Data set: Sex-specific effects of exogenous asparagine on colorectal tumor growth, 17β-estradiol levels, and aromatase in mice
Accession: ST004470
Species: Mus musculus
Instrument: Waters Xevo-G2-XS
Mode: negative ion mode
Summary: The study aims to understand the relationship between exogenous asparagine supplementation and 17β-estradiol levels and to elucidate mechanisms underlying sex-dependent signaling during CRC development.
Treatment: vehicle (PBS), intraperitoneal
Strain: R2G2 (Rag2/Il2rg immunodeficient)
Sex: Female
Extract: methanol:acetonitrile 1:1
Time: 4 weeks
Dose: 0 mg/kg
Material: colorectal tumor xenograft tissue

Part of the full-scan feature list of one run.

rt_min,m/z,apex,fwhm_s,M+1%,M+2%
2.85,196.985,1.3e3,2,-,-
2.85,964.681,1.2e3,2,-,-
2.85,1007.680,1.2e3,3,-,-
2.85,699.495,1.1e3,10,-,-
2.85,301.237,1.1e3,4,-,-
2.85,136.890,1.0e3,2,-,-
2.85,326.108,1.0e3,3,-,-
2.85,1005.677,1.0e3,3,-,-
2.85,728.556,9.4e2,5,-,-
2.86,871.688,7.5e3,3,56,-
2.86,859.686,5.3e3,2,-,-
2.86,134.046,4.7e3,3,-,-
2.86,721.546,4.1e3,3,51,-
2.86,854.565,3.6e3,3,-,-
2.86,831.653,2.8e3,4,44,-
2.86,312.091,2.6e3,4,15,-
2.86,801.609,2.3e3,3,66,-
2.86,188.091,2.1e3,4,-,-
2.86,701.517,1.7e3,4,-,-
2.86,190.034,1.4e3,7,-,-
2.86,817.636,1.4e3,2,-,-
2.86,815.625,1.3e3,3,-,-
2.86,354.337,1.1e3,3,-,-
2.86,715.570,3.1e3,4,48,-
2.86,266.088,3.1e3,4,-,-
2.86,829.642,2.5e3,3,54,-
2.86,144.101,2.2e3,4,-,-
2.86,803.625,2.2e3,3,-,-
2.86,574.421,2.0e3,4,40,-
2.86,228.009,1.6e3,3,-,-
2.86,861.697,1.2e3,2,-,-
2.87,773.578,2.9e3,3,47,-
2.87,795.495,1.8e3,3,47,104
2.87,775.594,4.8e3,3,43,-
2.87,787.594,1.6e3,3,-,-
2.87,818.592,1.2e3,5,-,-
2.88,735.522,9.2e3,6,43,-
2.88,789.608,3.1e3,3,-,-
2.88,724.485,1.2e3,10,79,-
2.88,805.572,1.2e3,4,-,-
2.89,837.599,1.6e3,2,68,-
2.89,642.483,1.4e3,5,52,-
2.89,326.305,1.2e3,3,-,-
2.89,725.490,1.1e3,6,67,-
2.89,220.062,5.0e3,4,-,-
2.89,761.861,3.2e3,2,-,-
2.89,548.405,2.6e3,6,28,-
2.89,225.186,2.6e3,2,-,-
2.89,616.469,2.5e3,5,39,16
2.89,687.810,1.2e3,2,-,-
2.89,187.061,1.0e3,3,-,-
2.90,747.842,9.6e3,2,-,-
2.90,416.301,1.2e3,4,-,-
2.90,764.561,8.0e3,3,-,-
2.90,800.588,1.4e3,3,-,-
2.90,893.580,1.1e3,5,-,-
2.90,279.232,1.0e3,3,-,-
2.91,192.065,1.8e3,4,-,-
2.91,673.520,1.0e3,3,-,-
2.91,895.576,3.2e3,5,-,-
2.91,114.029,1.2e3,5,-,-
2.92,544.375,3.0e3,4,38,-
2.92,897.575,1.7e3,4,-,-
2.92,520.374,3.2e3,4,29,-
2.92,897.579,1.9e3,6,-,-
2.92,1017.640,1.1e3,3,56,-
2.93,659.511,1.0e4,4,39,-
2.93,709.500,2.6e3,3,41,-
2.93,777.561,9.4e2,4,-,-
2.93,717.517,4.1e3,3,49,-
2.93,157.035,3.5e3,6,-,-
2.93,731.537,2.2e3,4,49,-
2.93,657.493,1.9e3,5,46,-
2.94,552.362,3.1e3,3,30,-
2.94,214.995,1.2e3,4,-,-
2.94,883.616,1.1e3,2,73,-
2.94,103.038,9.8e2,8,-,-
2.94,181.049,3.6e3,3,13,-
2.94,802.560,1.2e3,4,-,-
2.95,226.996,8.2e3,3,-,-
2.95,550.348,7.8e3,3,29,-
2.95,906.614,3.2e3,5,63,25
2.95,896.583,2.5e3,6,-,-
2.95,804.575,2.1e3,9,61,-
2.95,778.562,1.7e3,10,59,-
2.95,904.597,1.6e3,2,67,-
2.95,875.687,1.0e3,3,67,-
2.95,228.993,2.8e3,5,-,-
2.95,516.344,2.0e3,4,37,-
2.95,121.027,1.1e3,28,-,-
2.96,564.365,5.3e3,3,32,-
2.96,920.626,2.7e3,4,63,24
2.96,863.564,1.8e3,6,-,-
2.96,818.584,1.6e3,3,51,-
2.96,588.330,1.5e3,3,37,-
2.96,918.613,1.4e3,5,-,-
2.96,410.154,1.4e3,3,-,-
2.96,779.575,1.1e3,4,-,-
2.96,894.568,1.0e3,6,-,-
2.96,716.519,1.0e3,6,-,-
2.96,201.023,9.4e2,19,-,-
2.97,568.361,6.2e3,3,31,-
2.97,216.999,2.0e3,33,-,-
2.97,386.211,1.9e3,3,29,-
2.97,790.501,1.7e3,3,-,-
2.97,437.170,1.6e3,3,-,-
2.97,410.148,1.3e3,4,-,-
2.97,478.327,1.3e3,3,-,-
2.97,199.169,2.5e3,3,-,-
2.97,508.339,2.3e3,3,-,-
2.97,766.504,1.9e3,3,58,-
2.97,514.306,1.8e3,3,31,-
2.97,794.527,1.7e3,4,55,-
2.97,583.378,1.5e3,3,-,-
2.97,792.516,1.4e3,2,-,-
2.97,905.516,1.4e3,3,-,-
2.97,1166.875,1.3e3,4,68,-
2.97,824.542,1.3e3,5,54,-
2.97,556.320,9.8e2,3,-,-
2.98,580.359,8.0e3,3,32,-
2.98,488.311,7.2e3,3,26,-
2.98,869.546,3.2e3,4,50,-
2.98,941.633,1.1e3,4,64,-
2.98,943.646,1.1e3,2,51,-
2.98,1164.868,9.9e2,3,70,-
2.99,832.510,3.0e3,4,-,-
2.99,723.492,1.7e3,6,63,-
3.00,178.049,3.6e3,4,14,-
3.00,869.555,3.2e3,3,50,-
3.00,927.619,1.4e3,3,58,-
3.00,838.556,6.0e3,6,49,-
3.00,158.081,3.7e3,6,10,-
3.00,867.538,2.2e3,4,59,-
3.00,808.510,2.0e3,8,49,-
3.00,925.603,1.5e3,3,48,-
3.00,279.232,1.3e3,5,-,-
3.01,907.531,4.9e3,3,50,-
3.01,564.328,4.9e3,3,31,-
3.01,871.564,2.0e3,3,61,-
3.01,578.344,3.4e3,4,38,-
3.01,504.310,2.1e3,2,-,-
3.01,156.010,1.3e3,29,-,-
3.02,554.345,8.9e3,3,26,11
3.02,500.276,7.7e3,4,30,16
3.02,886.085,3.1e3,2,-,-
3.02,450.297,3.0e3,4,28,-
3.02,843.543,1.8e3,4,-,-
3.02,694.631,1.3e3,14,51,-
3.02,802.549,1.1e3,4,-,-
3.02,953.532,1.1e3,5,-,-
3.03,626.341,2.0e3,4,-,-
3.03,582.506,1.6e3,10,39,-
3.03,899.577,2.3e3,4,-,-
3.03,172.096,1.5e3,4,-,-
3.03,616.361,1.3e3,3,-,-
3.03,610.414,1.2e3,2,40,-
3.04,460.281,8.0e3,4,24,-
3.04,812.539,6.0e3,9,-,-
3.04,608.390,4.9e3,4,34,-
3.04,188.091,2.6e3,3,-,-
3.04,552.307,1.8e3,1,-,-
3.04,613.329,1.7e3,4,54,-
3.04,233.154,1.0e3,6,-,-
3.04,612.328,4.3e3,3,30,22
3.04,873.567,3.4e3,3,48,33
3.04,917.605,1.6e3,9,-,-
3.04,855.498,1.5e3,3,52,-
3.04,562.384,1.5e3,4,-,-
3.05,538.313,2.3e3,3,30,-
3.05,600.385,1.5e3,4,39,-
3.05,985.658,1.2e3,4,50,33
3.05,627.405,1.0e3,5,-,-
3.05,592.359,6.0e3,4,32,-
3.05,534.356,4.5e3,5,33,27
3.05,813.545,2.6e3,8,-,-
3.05,815.562,2.4e3,15,-,-
3.05,744.515,1.0e3,6,-,-
3.06,588.328,7.4e3,3,33,27
3.06,959.640,3.9e3,3,45,21
3.06,602.344,3.5e3,3,34,26
3.06,176.036,3.5e3,3,9,-
3.06,300.038,2.9e3,3,-,-
3.06,606.374,2.6e3,3,34,-
3.06,842.587,2.6e3,19,55,-
3.06,532.338,2.5e3,4,35,-
3.06,784.509,5.0e3,7,44,-
3.06,593.359,1.9e3,3,-,-
3.06,128.033,9.4e2,3,-,-
3.07,814.556,5.5e3,13,-,-
3.07,957.629,3.1e3,3,55,-
3.07,558.328,1.6e3,5,37,-
3.08,114.054,3.4e3,4,-,-
3.08,699.493,2.9e3,12,-,-
3.08,434.266,1.9e3,3,-,-
3.08,476.276,5.9e3,3,28,-
3.08,819.539,1.0e3,4,50,-
3.09,891.585,4.0e3,10,-,-
3.09,1087.691,2.1e3,3,56,86
3.09,279.229,2.1e3,4,-,-
3.09,158.044,1.8e3,3,-,-
